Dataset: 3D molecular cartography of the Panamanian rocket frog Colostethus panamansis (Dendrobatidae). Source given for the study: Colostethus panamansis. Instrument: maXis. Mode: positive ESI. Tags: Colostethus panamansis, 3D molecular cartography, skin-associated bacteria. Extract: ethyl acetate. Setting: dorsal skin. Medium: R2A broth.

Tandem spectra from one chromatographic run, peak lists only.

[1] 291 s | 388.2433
strong (>30%): 179.1339 207.1310 209.1478 304.1935
medium (5-30%): 125.0810 180.1381 208.1362 226.1743 238.1772 239.1803 305.1943 316.1967 334.2094 352.2209 370.2328 388.2442
weak (<5%): 181.1499 210.1504

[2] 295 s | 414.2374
strong (>30%): 120.9774 143.0930 155.0954 169.1133 171.0901 244.1537
medium (5-30%): 127.0982 130.0603 136.0872 141.1149 147.0926 156.1005 189.1038 226.1409 245.1552 254.9786 268.1557 301.1850 311.2018 318.9275 339.1971 414.2324

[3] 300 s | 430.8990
strong (>30%): 252.9424 270.9547
medium (5-30%): 110.0806 120.9832 136.9436 148.0705 159.1235 172.9679 187.1226 190.9825 212.0799 221.2101 230.9568 231.1451 234.9298 247.1548 288.9633 332.9061 334.1992 350.9198 421.2261 429.2616

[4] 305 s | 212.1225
strong (>30%): 125.0828
medium (5-30%): 114.0996 126.0879 139.1482 153.0778 153.1299 184.9814 191.9438 195.0914 209.1497
weak (<5%): 121.0920 154.0823 155.0684 168.9754 188.9357 192.0746 192.0947 193.0112 204.9591

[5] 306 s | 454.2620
strong (>30%): 245.1514 273.1490 275.1622 370.2149
medium (5-30%): 136.0896 143.0975 155.0984 171.0893 189.1021 195.0983 197.1088 246.1586 276.1681 286.1663 292.1970 343.1955 371.2197 372.2256 400.2210 418.2379 436.2450 454.2653

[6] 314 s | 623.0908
strong (>30%): 478.0342 540.0573 558.0673 623.0901
medium (5-30%): 269.9608 289.9707 329.9868 331.9845 351.9922 373.9998 394.0073 414.0164 416.0110 456.0296 458.0258 476.0382 479.0360 541.0602
weak (<5%): 287.9730 290.9544 311.9777 559.0706

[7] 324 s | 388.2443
strong (>30%): 179.1337 207.1313 209.1479 304.1951
medium (5-30%): 108.0870 112.0593 125.0824 128.0773 155.0955 162.1025 181.1476 196.1272 203.0740 203.1168 208.1378 210.1507 217.1011 222.1467 235.1210 258.1349 305.2005 334.2060

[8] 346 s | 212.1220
strong (>30%): 125.0821 195.0975
medium (5-30%): 99.0676 109.0863 126.0840 128.0772 136.0948 138.1444 149.1219 150.1044 153.0818 154.0791 168.0752 168.1234 168.9586 178.0822 184.1258 184.9711 185.1261 196.0977 202.9755 204.9545

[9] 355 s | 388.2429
strong (>30%): 179.1329 181.1491 207.1311 209.1465 238.1765 304.1946 306.2117
medium (5-30%): 110.0777 127.0960 141.1145 162.0805 162.1111 210.1511 211.1625 226.1748 239.1791 240.1880 241.1054 305.1952 334.2031 336.2143 388.2484

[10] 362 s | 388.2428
strong (>30%): 179.1338 209.1477 238.1769 304.1933
medium (5-30%): 125.0808 180.1314 181.1488 207.1319 210.1492 211.1653 239.1807 305.1982 306.2101 318.2102 334.2038 336.2236 372.2495 388.2469
weak (<5%): 127.0984 202.1125 306.0767 307.2059

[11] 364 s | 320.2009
strong (>30%): 233.1508 261.1486
medium (5-30%): 98.0678 136.0876 146.0726 155.0934 188.1223 189.1214 216.1212 262.1501 303.1728 320.2024
weak (<5%): 113.0774 135.0733 162.0654 211.1302 225.1493 234.1400 257.1409 272.1648

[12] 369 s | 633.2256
strong (>30%): 136.0746 268.1292
medium (5-30%): 137.0763 269.1318
weak (<5%): 156.0913 253.1431 458.0126 597.3234

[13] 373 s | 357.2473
strong (>30%): 130.0629 147.0915 183.1664
medium (5-30%): 101.0800 129.1111 130.0995 148.0902 155.0922 178.1499 183.1277 184.1691 211.1605 228.1520 238.1410 257.1582 260.1810 318.2220 357.2427
weak (<5%): 122.1081 184.0822 266.1364 306.6828

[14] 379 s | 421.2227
strong (>30%): 136.0740 213.1407 230.1562 337.1701
medium (5-30%): 150.1023 164.1207 165.1220 195.1261 196.1185 226.0936 243.1883 256.1038 268.1342 291.1588 293.1789 305.1757 321.1807 338.1850 338.2483 339.1891 367.1805 387.2124

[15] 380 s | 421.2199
strong (>30%): 136.0726 337.1723 338.1850
medium (5-30%): 96.0508 110.0800 164.1231 165.1184 193.1241 195.1325 195.1684 211.1297 213.1371 226.0939 230.1579 237.1464 291.1685 305.1697 306.1935 339.1841 367.1815 369.2000 387.2060

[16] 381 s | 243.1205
strong (>30%): 197.1077
medium (5-30%): 132.0772 134.0401 141.0786 155.0943 169.1132 170.1198 174.1032 179.0918 181.1497 198.1147 219.9008 225.0711 225.1098 226.1128 227.1773
weak (<5%): 114.0620 120.0954 154.0897 165.1172 185.1429 224.9940

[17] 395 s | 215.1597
strong (>30%): 155.0948
medium (5-30%): 116.0778 127.0988 187.1379
weak (<5%): 110.0707 113.1182 128.0825 156.1005 160.1251 171.0687

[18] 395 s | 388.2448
strong (>30%): 179.1341 181.1531 207.1290 209.1470 238.1788 304.1935 306.2098
medium (5-30%): 112.0577 127.0996 154.1142 210.1520 211.1659 226.1766 263.1931 305.1957 307.2267 318.2083 334.2131 336.2272 352.2253 370.2307 388.2486

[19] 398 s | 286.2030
strong (>30%): 183.1657
medium (5-30%): 109.0494 125.9599 155.0918 156.0495 156.1072 159.1280 167.0960 174.1111 175.1359 184.1673 189.1431 210.1523 212.1743 229.0729 241.1377 245.0330 270.9890 271.1984

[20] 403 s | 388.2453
strong (>30%): 179.1345 181.1501 207.1329 209.1470 304.1942 306.2096
medium (5-30%): 125.0812 180.1425 182.1554 190.0772 195.0981 208.1380 210.1472 211.1648 238.1773 305.1979 306.0734 335.2165 336.2348 352.2172 370.2485 388.2399

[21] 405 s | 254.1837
strong (>30%): 195.1307
medium (5-30%): 98.0716 125.0811 155.0943 167.1387 194.1437 196.1331 254.1862
weak (<5%): 100.0811 140.0175 179.1302 207.0524

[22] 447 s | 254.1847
strong (>30%): 195.1314
medium (5-30%): 98.0687 110.0832 125.0829 136.0729 152.1226 167.1313 169.1520 194.1429 196.1306 197.1431 254.1846
weak (<5%): 111.0866 116.0787 122.1044 150.1008 168.1365 193.1084 196.1797 220.1244

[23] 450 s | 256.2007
strong (>30%): 169.1478 195.1307 197.1467
medium (5-30%): 98.0670 106.0745 120.0678 120.1079 124.1264 127.1001 142.0958 152.1193 155.0985 167.1325 171.1657 194.1455 196.1250 196.1627 210.1042 237.1515 239.1792 240.2527 256.2000

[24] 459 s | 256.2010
strong (>30%): 195.1318 197.1457
medium (5-30%): 98.0688 109.1114 116.0837 124.0888 124.1232 125.0851 127.0964 138.1340 144.0910 148.1244 152.1197 153.0798 155.0941 168.1644 169.1494 198.1483 209.2274 211.1757 228.1374 238.0695

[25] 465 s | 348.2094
strong (>30%): 136.0747
medium (5-30%): 101.0797 107.0462 110.0825 112.0873 118.0984 137.0779 140.0833 148.0720 158.0976 161.0842 168.0795 172.0810 173.1448 177.0784 183.1267 184.1384 185.1022 201.1415 203.1210 231.1184 329.2057

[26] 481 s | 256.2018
strong (>30%): 169.1491 197.1456
medium (5-30%): 98.0689 99.0995 112.0969 124.1227 127.0994 152.1198 170.1556 196.1649 198.1524 239.1709 256.2004
weak (<5%): 124.0868 151.1387 155.0962 195.1309

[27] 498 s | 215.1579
strong (>30%): 125.0839 173.1247
medium (5-30%): 97.0847 97.1345 98.1007 107.0722 110.0657 110.0826 118.0769 118.1023 126.0815 127.0911 130.0714 132.0963 139.1396 148.0917 155.0903 158.0955 176.0955 195.0912 197.1163 198.1218

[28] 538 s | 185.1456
strong (>30%): 112.1216 114.1016 140.1200
medium (5-30%): 95.0723 95.0968 96.0771 96.0954 98.1026 99.0658 109.0886 113.0452 126.0945 127.0616 128.0700 139.0083 142.1260 157.1552 158.1491 168.1007 183.1084 183.2062 185.1476

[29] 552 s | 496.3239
strong (>30%): 183.1665 266.1390 351.2367
medium (5-30%): 169.0759 183.0936 184.1698 211.1660 238.1407 267.1427 328.2558 352.2392 379.2319
weak (<5%): 141.0773 155.0981 231.1911

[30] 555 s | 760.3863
strong (>30%): 203.1221 213.1070 348.1046 487.2310
medium (5-30%): 136.0759 169.1498 183.1657 211.1631 214.1127 215.1559 229.1770 244.1494 274.1650 284.1488 324.2605 328.1475 421.3238 486.2711 488.2351 518.3008 558.2687 757.4734

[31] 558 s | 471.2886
strong (>30%): 102.0633 129.0780 130.0614 148.0730 197.1488 211.1281 245.1378 247.1516
medium (5-30%): 120.0866 154.0982 167.0752 198.1496 201.1465 211.1647 215.1643 225.1422 229.1403 229.1730 230.1514 244.1099 249.1311 340.1901

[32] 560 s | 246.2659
strong (>30%): 154.0884 246.2661
medium (5-30%): 103.1012 114.1058 121.0859 137.1109 143.0916 148.0861 153.0798 156.0735 156.1169 161.1308 172.1340 180.1046 188.1099 190.1217 199.0854 203.0982 217.1551 223.0327 228.1316 228.2533

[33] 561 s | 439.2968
strong (>30%): 229.1780
medium (5-30%): 116.0810 136.0725 183.1308 183.1730 184.1274 215.1603 230.1773
weak (<5%): 136.0928 155.1376 179.1000 187.1190 189.0959 196.1150 211.1614 225.1433 243.1910 245.1485 266.1441

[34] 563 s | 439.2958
strong (>30%): 196.1116 229.1765
medium (5-30%): 97.1083 116.0832 126.0672 127.0947 136.0734 181.1120 183.1281 197.1465 215.1577 230.1818 234.0866 235.1284 245.1489 259.1005 263.1648 267.1382 308.1571 308.1929 332.1957 366.2505

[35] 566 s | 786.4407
strong (>30%): 213.1072 229.1764 487.2299
medium (5-30%): 214.1131 230.1809 247.1311 284.1501 300.2222 488.2327 512.3212 558.2696
weak (<5%): 185.1112 238.1393 285.1547 372.1881 513.3259 530.2750 559.2753

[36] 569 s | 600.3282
strong (>30%): 102.0643 181.1140 197.1458 209.1102 215.1589 229.1763 338.1647 423.2635
medium (5-30%): 136.0879 150.0719 183.1680 191.1037 198.1479 201.1459 243.1541 263.1674 279.1574 310.1676 339.1709 405.2473 424.2583 452.2581

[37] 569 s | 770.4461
strong (>30%): 217.1524 227.1221 245.1396 344.2132
medium (5-30%): 120.0901 136.0833 152.0732 183.1269 199.1266 211.1261 212.1196 229.1414 244.1485 251.1649 280.1547 326.2056 345.2136 379.2281 408.2473 489.2781 498.3156 526.3128

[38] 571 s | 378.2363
strong (>30%): 265.1424 378.2349
medium (5-30%): 99.0503 104.0742 126.0669 151.1005 158.0762 158.0906 166.0603 182.0969 187.0833 202.1031 215.1597 219.1261 231.0921 233.1441 244.1714 247.1284 266.1524 279.1629 283.1673 356.1527

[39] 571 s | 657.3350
strong (>30%): 332.1759
medium (5-30%): 120.0947 136.0722 157.1105 167.0996 173.1094 185.1048 187.1205 197.1488 211.1612 215.1576 225.1751 235.1183 280.2261 298.1630 299.1193 314.1732 333.1803 339.1307 378.2338 410.2234 655.3328

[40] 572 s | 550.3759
strong (>30%): 229.1767 326.2380
medium (5-30%): 183.1677 195.1282 197.1478 211.1640 225.1443 230.1799 239.1631 293.1753 322.2053 327.2407
weak (<5%): 116.0810 129.0772 407.2962

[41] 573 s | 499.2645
strong (>30%): 173.1448 201.1425 299.1290
medium (5-30%): 105.0812 110.0809 116.0468 136.0878 152.0697 155.1357 164.1216 167.0944 174.1478 175.1416 186.0313 202.1467 211.1269 241.1837 259.1798 300.1339 326.1693 406.2473 424.2454

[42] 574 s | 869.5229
strong (>30%): 217.1541 227.1251 344.2141
medium (5-30%): 199.1278 229.1369 245.1500 288.1990 326.1999 345.2172 351.2303 379.2338 471.2654 498.3189 526.3130 588.3602 589.3643
weak (<5%): 247.1542 380.2334 491.2995 499.3181 659.4050 752.4269

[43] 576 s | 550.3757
strong (>30%): 116.0814 183.1645 197.1454 211.1645 229.1752 239.1611 322.2057 326.2378
medium (5-30%): 129.1013 132.1128 136.0883 155.0987 159.1006 205.1057 225.1515 277.0962 295.1964 323.2139 327.2372 362.2005 393.2860 407.3021

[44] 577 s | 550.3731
strong (>30%): 183.1653 211.1641 229.1744 239.1590 322.2065
medium (5-30%): 120.0909 136.0872 166.1015 184.1721 209.1142 217.1532 230.1809 231.1927 239.1115 256.1633 295.1929 297.9687 307.1631 316.1898 326.2371 327.2491 407.2964

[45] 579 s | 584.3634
strong (>30%): 120.0918 229.1764
medium (5-30%): 135.0934 153.1162 181.1150 183.1660 189.1047 209.1137 211.1651 217.1506 227.1173 230.1827 245.1548 326.1639 338.1378 377.2694 558.0729 582.3263
weak (<5%): 121.0945 130.0597 280.1750 360.2156

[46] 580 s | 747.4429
strong (>30%): 233.1506 261.1479 376.2217
medium (5-30%): 116.0798 183.1675 211.1642 229.1777 231.1383 234.1480 235.1285 245.1163 262.1493 279.1605 341.2195 344.2228 372.2235 377.2329 392.2544 469.2910 489.3185 536.2762 604.3765

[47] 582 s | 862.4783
strong (>30%): 263.1630 326.2017 372.1909
medium (5-30%): 166.1016 169.1498 197.1461 264.1651 298.2010 327.2037 373.1971 374.2056 392.2188 443.2713 471.2695 472.2721 588.3608 600.3220 601.3258
weak (<5%): 209.1124 444.2727 572.3241 589.3616

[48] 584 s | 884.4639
strong (>30%): 884.4628
medium (5-30%): 737.3895 882.4266
weak (<5%): 97.0404 217.0975 218.1575 242.0947 263.1776 344.2086 374.1546 389.1986 455.2735 474.2791 483.1926 489.3217 512.2401 594.3180 641.8007 710.3899 738.4047 881.4911 882.4846

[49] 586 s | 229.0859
strong (>30%): 212.0568
medium (5-30%): 108.0535 158.0412 184.0606 213.0606 229.0860
weak (<5%): 109.0612 125.0832 138.0490 159.0415 186.0696

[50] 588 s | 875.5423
strong (>30%): 875.5446
medium (5-30%): 112.0611 145.9166 170.1195 173.1071 187.1242 264.1311 297.1810 316.1772 317.1832 341.2173 358.2052 381.2491 430.2689 483.2291 534.3087 540.2568 553.3508 555.3181 780.4512 872.5222 873.4114

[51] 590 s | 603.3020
strong (>30%): 313.1467
medium (5-30%): 102.0653 136.0876 166.0629 185.0854 197.1467 199.1972 211.1314 229.1748 238.0964 247.1519 299.1362 314.1474 318.2218 327.1798 329.1791 330.1962 337.1463 339.1543 341.1891 488.2448 601.2980

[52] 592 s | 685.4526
strong (>30%): 685.4535
medium (5-30%): 229.1774 327.1647 572.3593 573.3625 622.0906
weak (<5%): 200.0840 209.1351 245.1024 247.1381 313.1420 356.2077 381.2007 393.1652 397.2492 429.3056 461.3169 475.2956 495.2534 548.2571 574.3734 683.4512

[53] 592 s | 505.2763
strong (>30%): 120.0911 211.1297
medium (5-30%): 96.0928 99.0630 102.0650 113.1245 141.1183 166.1047 169.1253 185.0726 197.1482 213.1432 227.0836 231.1327 234.0265 235.1608 269.1512 285.1380 318.2220 357.2331 444.3929 445.3905

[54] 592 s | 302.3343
strong (>30%): 302.3337
medium (5-30%): 96.0881 101.0658 109.0688 112.0900 116.0826 158.1285 161.0903 164.1018 169.0972 172.1181 192.1228 207.1359 209.1844 216.1540 239.1051 243.1727 254.0795 284.3286
weak (<5%): 180.0838 191.1175 258.2790

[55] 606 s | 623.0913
strong (>30%): 540.0574 623.0906
medium (5-30%): 289.9714 290.9557 331.9857 351.9943 394.0090 414.0146 416.0098 456.0303 458.0288 476.0367 478.0352 541.0624 558.0693
weak (<5%): 269.9594 287.9760 329.9908 333.9792 353.9886 373.9974 559.0632

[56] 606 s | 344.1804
strong (>30%): 141.1151 211.1271 240.2569
medium (5-30%): 103.0660 151.0721 151.0890 152.0675 169.1148 178.0986 186.0896 187.1199 212.1392 230.0565 241.2562 260.0727 265.1719 272.1573 281.1800 296.1974
weak (<5%): 189.1143 200.1010 279.1590

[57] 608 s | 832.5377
strong (>30%): 832.5371
medium (5-30%): 146.0766 166.0974 167.0786 193.1380 244.1497 255.2284 272.1860 275.1486 287.1600 324.1155 334.1104 404.1678 409.2397 457.1738 461.2280 479.2452 499.2282 506.2798 719.4510 752.4655 830.4396

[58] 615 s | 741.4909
strong (>30%): 255.1385 283.1383 380.1978 381.1985
medium (5-30%): 110.0822 120.0889 154.1128 227.1399 231.1892 245.1110 284.1350 291.1209 302.1408 330.0898 410.1614 417.1761 434.1428 445.2102 465.2948 493.2905 534.2557 603.5800

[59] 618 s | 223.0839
strong (>30%): 191.0184 207.0522 209.0343
medium (5-30%): 109.1139 118.0775 149.0822 150.0055 152.1077 154.1662 170.0556 176.1400 177.1510 178.9389 179.1338 192.0179 192.9930 195.0153 196.1001 198.1275 205.0968 210.0338 213.0217

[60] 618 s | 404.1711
strong (>30%): 136.0740
medium (5-30%): 98.9952 137.0759 171.0252 171.0959 177.0818 191.0432 195.0240 197.0798 211.1646 213.0404 222.0662 252.1582 404.1685
weak (<5%): 123.1322 156.0710 165.0108 214.1606 215.1466 222.1459 225.0723 347.2444
